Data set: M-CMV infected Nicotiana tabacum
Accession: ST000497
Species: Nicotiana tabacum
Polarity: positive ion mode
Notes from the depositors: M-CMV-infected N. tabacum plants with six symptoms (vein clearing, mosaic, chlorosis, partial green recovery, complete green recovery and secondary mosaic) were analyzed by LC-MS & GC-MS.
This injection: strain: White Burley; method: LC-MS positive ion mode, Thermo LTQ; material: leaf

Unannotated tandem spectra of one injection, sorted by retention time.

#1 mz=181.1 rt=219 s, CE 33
132.0 (4), 133.0 (59), 134.0 (100), 135.0 (26), 136.0 (2), 161.0 (2), 162.0 (4), 163.1 (4)

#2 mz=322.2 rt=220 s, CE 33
305.2 (100)

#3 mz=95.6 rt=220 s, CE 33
94.8 (96), 95.9 (100)

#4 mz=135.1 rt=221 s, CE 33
88.1 (1), 89.1 (20), 106.9 (1), 117.0 (1), 135.0 (100)

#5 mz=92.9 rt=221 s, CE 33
73.9 (1), 75.0 (2), 92.9 (100)

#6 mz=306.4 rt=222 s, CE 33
244.3 (100), 245.4 (14), 288.0 (2)

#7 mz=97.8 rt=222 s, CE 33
69.0 (1), 69.9 (1), 94.8 (1), 97.9 (100)

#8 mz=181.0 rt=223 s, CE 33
132.1 (5), 133.0 (63), 133.9 (100), 135.0 (19), 148.9 (3), 160.9 (2), 161.9 (4), 163.0 (13)

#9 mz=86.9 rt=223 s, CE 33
68.9 (1), 86.9 (100)

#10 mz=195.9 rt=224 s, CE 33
134.1 (3), 162.9 (17), 163.9 (100), 177.1 (4), 178.0 (4), 179.0 (2), 181.7 (3)

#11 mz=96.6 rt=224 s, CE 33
95.9 (100), 97.0 (81)

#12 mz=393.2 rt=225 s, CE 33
149.0 (49), 149.9 (33), 167.0 (14), 185.2 (25), 201.0 (19), 203.0 (55), 215.2 (6), 231.2 (48), 233.0 (19), 261.1 (100), 262.0 (20), 273.3 (27), 274.1 (10), 278.7 (7), 279.4 (8), 280.2 (21), 303.3 (6), 304.3 (5), 312.1 (11), 333.3 (12), 338.3 (5), 357.3 (11), 359.9 (12), 361.1 (8), 370.7 (5), 374.3 (18), 375.2 (37), 376.3 (8)

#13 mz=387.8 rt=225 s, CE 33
182.1 (7), 184.9 (9), 207.2 (7), 219.1 (12), 225.2 (9), 261.7 (8), 288.9 (8), 301.1 (7), 323.5 (10), 324.3 (8), 327.1 (17), 328.4 (16), 338.6 (11), 341.3 (22), 342.2 (16), 351.2 (13), 352.1 (9), 352.9 (20), 355.2 (42), 356.3 (13), 359.3 (11), 360.2 (7), 368.2 (18), 369.4 (58), 370.4 (61), 371.2 (100), 372.6 (9), 378.3 (8)

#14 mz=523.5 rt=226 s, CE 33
192.1 (12), 193.1 (6), 227.2 (4), 311.4 (2), 313.3 (3), 324.2 (3), 325.3 (3), 329.3 (100), 330.3 (27), 331.3 (8), 332.4 (3), 458.4 (4), 459.4 (2), 503.5 (15), 504.6 (38), 505.5 (26), 506.5 (9)

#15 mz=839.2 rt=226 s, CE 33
554.3 (4), 627.5 (4), 658.7 (6), 659.4 (42), 677.4 (7), 788.5 (6), 789.4 (11), 802.4 (9), 803.5 (4), 819.6 (3), 820.8 (25), 821.5 (100)

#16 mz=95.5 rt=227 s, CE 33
94.9 (86), 95.9 (100)

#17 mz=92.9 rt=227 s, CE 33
60.9 (1), 63.0 (1), 63.7 (2), 74.0 (1), 75.0 (1), 90.9 (1), 92.8 (100)

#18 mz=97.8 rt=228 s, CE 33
54.9 (1), 68.9 (1), 70.0 (1), 98.0 (100)

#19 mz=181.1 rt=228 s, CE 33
132.0 (4), 133.0 (61), 134.0 (100), 135.1 (21), 149.0 (4), 161.0 (3), 162.1 (4), 163.1 (15)

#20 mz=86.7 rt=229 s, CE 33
69.0 (1), 87.0 (100)

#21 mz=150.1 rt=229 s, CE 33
121.9 (5), 123.0 (8), 130.0 (3), 131.0 (19), 132.0 (21), 133.0 (3), 148.0 (2), 149.9 (100)

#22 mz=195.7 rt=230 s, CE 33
134.1 (6), 135.1 (3), 149.0 (2), 149.9 (2), 163.1 (51), 164.0 (100), 167.1 (5), 177.0 (10), 178.0 (10), 179.1 (6), 181.7 (6)

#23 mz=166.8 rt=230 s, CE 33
92.9 (4), 107.1 (3), 119.9 (9), 120.9 (24), 122.9 (2), 134.1 (9), 135.0 (100), 138.0 (5), 139.0 (6), 147.9 (6), 149.1 (35), 150.0 (30), 152.9 (12), 167.1 (5)

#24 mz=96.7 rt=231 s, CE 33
95.9 (100), 96.9 (98)

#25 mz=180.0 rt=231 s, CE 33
132.1 (8), 133.0 (23), 134.2 (10), 151.0 (4), 161.1 (5), 163.0 (100)

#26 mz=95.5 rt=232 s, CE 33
62.9 (1), 77.0 (1), 83.0 (1), 95.8 (100)

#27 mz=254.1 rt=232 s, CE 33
149.0 (3), 237.0 (100)

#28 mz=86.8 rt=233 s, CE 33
68.9 (1), 86.9 (100)

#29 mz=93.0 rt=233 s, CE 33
74.8 (1), 92.9 (100)

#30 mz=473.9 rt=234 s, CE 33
265.0 (12), 297.4 (18), 328.3 (19), 375.0 (19), 384.6 (11), 391.2 (47), 392.2 (35), 393.2 (65), 399.1 (10), 412.4 (100), 413.5 (41), 414.5 (18), 426.5 (12), 427.3 (22), 428.4 (11), 434.1 (16), 436.5 (10), 437.3 (13), 440.4 (12), 441.5 (13), 454.6 (34), 455.2 (24), 456.3 (59), 457.3 (67), 458.4 (56), 463.5 (21), 464.4 (28), 465.2 (22)

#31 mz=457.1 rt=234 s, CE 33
133.2 (7), 191.1 (45), 209.1 (27), 374.8 (2), 403.2 (6), 411.3 (3), 421.1 (29), 439.1 (100)

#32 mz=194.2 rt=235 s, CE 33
165.3 (4), 166.1 (100), 167.1 (18)

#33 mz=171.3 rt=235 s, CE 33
72.0 (12), 88.8 (100), 89.9 (2), 124.0 (2), 142.0 (3), 152.0 (7), 153.0 (10), 154.0 (2)

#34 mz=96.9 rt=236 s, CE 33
95.8 (100), 96.9 (93)

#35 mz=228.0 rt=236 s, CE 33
209.2 (2), 211.0 (100)

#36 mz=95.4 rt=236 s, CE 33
94.9 (84), 95.9 (100)

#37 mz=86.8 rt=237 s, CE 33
85.9 (100), 87.0 (79)

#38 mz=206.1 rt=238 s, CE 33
189.0 (100)

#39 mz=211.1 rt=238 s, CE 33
135.0 (3), 136.1 (3), 149.0 (100), 151.0 (4), 152.1 (3), 164.0 (3), 165.0 (4), 175.1 (4), 176.2 (2), 177.8 (58), 179.0 (12), 182.1 (3), 192.2 (9), 193.1 (38), 194.1 (10)

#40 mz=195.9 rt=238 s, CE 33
149.2 (4), 150.1 (100), 162.9 (7), 163.8 (43)

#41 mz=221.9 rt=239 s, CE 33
90.8 (10), 118.2 (8), 131.9 (8), 133.1 (5), 149.8 (6), 161.1 (9), 163.2 (8), 165.1 (22), 171.2 (6), 174.3 (5), 175.2 (23), 176.1 (8), 177.1 (11), 178.1 (16), 179.0 (9), 181.1 (5), 185.0 (25), 186.0 (8), 187.2 (8), 189.0 (27), 190.0 (46), 191.1 (6), 193.2 (24), 194.1 (15), 203.1 (100), 204.1 (67), 205.0 (38), 207.9 (15)

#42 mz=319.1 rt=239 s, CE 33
97.1 (15), 136.1 (11), 166.1 (9), 167.2 (7), 205.1 (10), 226.3 (24), 229.1 (11), 244.1 (12), 245.4 (7), 248.8 (8), 253.8 (8), 256.3 (11), 257.5 (7), 258.2 (12), 259.2 (13), 261.4 (28), 272.3 (9), 273.1 (10), 274.1 (9), 283.2 (17), 286.2 (25), 287.3 (9), 288.2 (21), 289.5 (14), 299.2 (10), 300.2 (91), 301.2 (100), 302.2 (25)

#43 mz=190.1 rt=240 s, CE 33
155.1 (5), 172.9 (100)

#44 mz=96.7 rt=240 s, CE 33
95.9 (100), 97.0 (91)

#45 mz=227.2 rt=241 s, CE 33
180.0 (4), 195.1 (100), 196.2 (6), 209.2 (75), 210.1 (5)

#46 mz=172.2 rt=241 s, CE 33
109.0 (7), 137.0 (2), 154.1 (100), 155.1 (8)

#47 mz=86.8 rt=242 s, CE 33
85.9 (100), 86.9 (97)

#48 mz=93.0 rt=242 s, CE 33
61.0 (1), 73.9 (1), 74.9 (1), 92.9 (100)

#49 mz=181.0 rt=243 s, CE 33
132.1 (4), 133.1 (70), 134.0 (100), 135.1 (21), 148.9 (5), 161.0 (2), 162.3 (7), 163.1 (21), 164.2 (2)

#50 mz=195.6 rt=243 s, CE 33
133.9 (7), 135.0 (4), 150.1 (7), 163.0 (58), 163.9 (100), 167.0 (3), 177.0 (6), 178.1 (6), 179.0 (2), 181.6 (5)

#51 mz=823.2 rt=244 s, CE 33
303.4 (3), 506.3 (15), 538.3 (68), 583.6 (3), 611.5 (6), 627.3 (46), 628.4 (22), 629.4 (4), 641.6 (2), 642.7 (3), 643.5 (17), 659.3 (100), 660.3 (38), 661.3 (6), 668.4 (8), 700.3 (24), 772.8 (3), 773.4 (19), 789.4 (11), 790.8 (19), 791.5 (27), 803.5 (6), 804.7 (10), 805.4 (61)
